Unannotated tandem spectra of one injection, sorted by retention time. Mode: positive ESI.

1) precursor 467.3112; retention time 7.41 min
strong (>30%): 467.313
medium (5-30%): 151.071 152.073 166.090 267.053 317.236 433.262
weak (<5%): 95.050 135.038 137.127 163.108 173.125 192.115 202.111 203.070 221.008 247.023 254.211 312.324 313.182 318.247 331.255 345.059 411.286 413.344 416.247 439.209 449.322

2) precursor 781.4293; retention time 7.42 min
strong (>30%): 337.101 467.311
medium (5-30%): 338.106 468.315 469.319
weak (<5%): 339.107

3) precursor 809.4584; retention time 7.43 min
strong (>30%): 365.133 467.312 468.310
medium (5-30%): 337.105 366.136 455.329 466.299 469.321
weak (<5%): 176.144 184.072 213.128 217.090 234.187 257.130 261.160 273.176 275.154 277.200 303.172 367.146 368.132 408.297 416.251 465.309 497.110 555.445 645.251 791.485

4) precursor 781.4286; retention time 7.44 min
strong (>30%): 337.102 467.310
medium (5-30%): 338.101 455.330 468.314
weak (<5%): 456.336 467.393 469.319

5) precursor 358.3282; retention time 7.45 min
strong (>30%): 105.029
medium (5-30%): 77.034 81.063 83.081 91.045 105.052 121.091 125.092 127.116 135.113 145.059 145.100 146.989 161.128 163.026 163.073 173.066 177.154 193.124 200.045 200.108 205.152 240.276 247.175 305.230 306.251 339.235 339.292

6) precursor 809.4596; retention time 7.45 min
strong (>30%): 365.131 467.311
medium (5-30%): 168.991 171.096 175.134 187.143 217.169 296.198 337.103 338.106 360.192 366.138 383.247 403.227 429.314 455.326 468.311 493.299 493.393 497.326 511.254 513.264 570.297 580.365 595.150 625.282 637.387 803.538

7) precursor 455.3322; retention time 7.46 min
strong (>30%): 455.333
medium (5-30%): 115.032 189.160
weak (<5%): 96.083 122.064 123.086 132.988 151.104 154.943 162.111 165.090 190.166 192.108 201.160 203.109 205.084 221.191 264.022 269.128 283.118 292.233 341.179 345.206 357.235 363.280 417.230 421.362 438.293

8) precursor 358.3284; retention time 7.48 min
strong (>30%): 105.028 163.073
medium (5-30%): 83.081 109.096 121.095 131.020 135.112 171.116 189.126 305.226
weak (<5%): 77.033 77.053 93.063 117.068 128.981 131.081 164.075 164.155 201.077 215.078 230.164 231.022 243.098 247.096 262.153 291.197 338.202 341.190

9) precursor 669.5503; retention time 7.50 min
strong (>30%): 346.268
medium (5-30%): 117.088 149.123 151.106 185.114 202.179 209.116 270.014 305.225 315.225 337.106 345.236 346.169 347.219 347.271 349.223 353.071 355.073 355.282 365.138 366.141 371.247 391.189 435.186 563.375 631.403 666.393 667.513

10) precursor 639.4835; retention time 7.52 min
strong (>30%): 337.101
medium (5-30%): 191.144 338.104 339.106 339.217 357.227 358.239 359.257 359.277 375.245 376.239 637.371 639.480
weak (<5%): 103.033 143.078 167.065 171.076 179.146 185.130 291.211 319.219 324.285 325.125 339.175 340.353 341.250 347.252 624.418

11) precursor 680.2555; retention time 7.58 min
strong (>30%): 337.104 365.135
medium (5-30%): 338.104 366.138
weak (<5%): 367.140

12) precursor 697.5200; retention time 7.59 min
strong (>30%): 697.522
medium (5-30%): 131.068 279.232 337.102 338.110
weak (<5%): 103.074 116.067 132.082 137.128 146.092 149.054 161.128 173.094 189.116 366.136 379.211 381.270 433.239 507.281 515.721 521.814 554.437 579.372 585.319 601.301 610.837 649.355 658.742

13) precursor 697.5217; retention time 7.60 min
strong (>30%): 697.527
medium (5-30%): 117.092 137.128 143.106 163.069 175.134 189.105 203.141 233.178 249.105 253.140 270.917 284.879 316.292 337.100 353.076 365.130 381.104 413.263 459.825 473.391 547.335 578.406 596.401 616.902 678.017 692.425 693.946

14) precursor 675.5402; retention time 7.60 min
strong (>30%): 337.103 365.134
medium (5-30%): 163.072 279.231 366.137
weak (<5%): 131.070 163.146 261.216 280.232 338.101 363.295 365.202

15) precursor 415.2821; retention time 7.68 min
strong (>30%): 165.088
medium (5-30%): 93.089 119.090 149.060 152.075 159.117 160.073 189.085 201.065 201.161 313.196
weak (<5%): 85.058 98.914 135.112 145.096 149.093 172.009 175.147 179.099 181.105 181.121 202.004 205.089 287.207 305.879 367.325 396.311 408.970

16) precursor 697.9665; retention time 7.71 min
strong (>30%): 99.071 103.035 123.113 147.102 175.127 197.081 215.165 233.177 291.216 293.243 328.152 337.109 351.203 352.198 365.136 365.217 372.223 375.200 381.108 384.219 385.199 408.309 431.255 548.011 561.471 565.328 681.391 697.962

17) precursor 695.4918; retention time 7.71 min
strong (>30%): 175.126 329.267 337.103 365.132 366.142 381.106 389.266 483.343 693.446
medium (5-30%): 99.080 115.071 117.088 176.132 233.171 247.166 256.156 275.162 288.914 355.225 355.287 373.065 382.099 410.235 444.301 560.398 575.220 628.985 653.471

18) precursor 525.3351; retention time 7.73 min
strong (>30%): 525.337
medium (5-30%): 77.033 109.096 131.058 137.093 141.088 149.120 205.160 209.072 210.115 219.113 231.051 237.141 252.159 267.062 318.126 318.923 321.120 337.100 352.158 371.237 394.251 482.372 491.337 497.299 503.352 504.311 523.356

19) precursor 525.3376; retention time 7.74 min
strong (>30%): 525.338
medium (5-30%): 89.053 109.097 126.050 161.091 203.173 273.159 281.136 332.982 379.255 389.269 398.975 417.223 457.325 466.977 479.239
weak (<5%): 175.141 243.088 246.079 284.851 285.119 305.011 308.072 332.166 383.883 481.300 500.127 501.316

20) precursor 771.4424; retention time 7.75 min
strong (>30%): 337.104
medium (5-30%): 338.106 457.328 458.333
weak (<5%): 184.072 195.034 365.212 458.284 459.333

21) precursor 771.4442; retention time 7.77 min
strong (>30%): 337.102
medium (5-30%): 338.100 457.327 458.331
weak (<5%): 97.020 117.088 131.069 164.911 167.202 175.127 257.815 302.222 339.110 353.122 365.139 365.297 369.234 381.225 456.324 458.427 458.511 473.159 525.322 602.393 658.332 674.107 754.500 771.448

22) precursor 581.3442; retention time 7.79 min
strong (>30%): 145.081 337.103 339.286
medium (5-30%): 95.078 121.096 127.054 155.007 181.078 186.138 187.143 189.102 203.144 207.100 209.126 238.078 281.079 286.162 338.098 340.292 345.194 353.267 363.320 365.305 409.338 441.238 463.007 504.367 545.319

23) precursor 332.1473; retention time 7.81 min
strong (>30%): 105.029 149.057
medium (5-30%): 106.032 150.057
weak (<5%): 77.037 127.073 178.969 188.997 195.955 277.061

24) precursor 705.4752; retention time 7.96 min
strong (>30%): 279.228 297.237 357.274 365.133
medium (5-30%): 157.121 163.072 175.128 280.236 333.259 337.096 338.108 348.286 355.268 358.280 366.136 367.146 391.316 521.292 705.475
weak (<5%): 86.062 183.136 184.065 191.090 209.146 243.150 291.213 331.251 609.310

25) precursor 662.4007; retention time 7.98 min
strong (>30%): 337.102
medium (5-30%): 335.250 338.105 348.285 349.285
weak (<5%): 339.112 350.288

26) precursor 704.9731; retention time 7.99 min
strong (>30%): 297.242 365.134
medium (5-30%): 117.087 163.069 233.170 273.695 279.227 298.234 307.222 333.258 337.101 357.276 366.136
weak (<5%): 109.098 157.122 175.132 191.122 207.140 244.163 291.203 315.248 389.245 404.815 507.128 637.451 694.393 702.486 704.980

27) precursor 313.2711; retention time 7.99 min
strong (>30%): 91.050 93.065 95.081 105.029 105.065 109.097 119.081 121.096 133.096 149.056
medium (5-30%): 77.035 79.050 81.065 83.081 92.051 97.060 97.097 107.079 111.077 117.066 120.086 123.112 135.125 136.117 147.113 150.058 161.128 163.142

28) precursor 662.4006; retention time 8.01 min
strong (>30%): 337.103 348.284
medium (5-30%): 335.252 338.105 349.292
weak (<5%): 136.114 164.918 167.004 173.113 197.125 219.120 235.162 273.144 314.194 315.200 336.272 347.215 350.288 365.135 371.252 382.849 473.209 561.247

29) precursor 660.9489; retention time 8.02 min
strong (>30%): 337.105 348.280
medium (5-30%): 117.086 175.148 215.139 233.167 278.216 291.212 295.221 328.248 335.220 335.252 338.106 349.279 389.237 549.330
weak (<5%): 132.113 135.114 149.056 157.121 175.130 189.142 203.119 277.214 327.263 339.108 350.294 659.447

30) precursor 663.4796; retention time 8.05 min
strong (>30%): 337.102 663.475
medium (5-30%): 103.036 141.104 175.134 222.878 306.832 314.206 318.184 331.299 338.105 339.109 348.286 349.237 351.124 351.249 365.143 372.124 375.193 389.252 445.281
weak (<5%): 177.106 197.149 299.006 335.257 353.071 607.380 661.472

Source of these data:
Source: Mus musculus
Acquired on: maXis
Strain: C57BL/6NHsd
Material: feces
Dataset: Letrozole Treated Mice Fecal Metabolome
Repository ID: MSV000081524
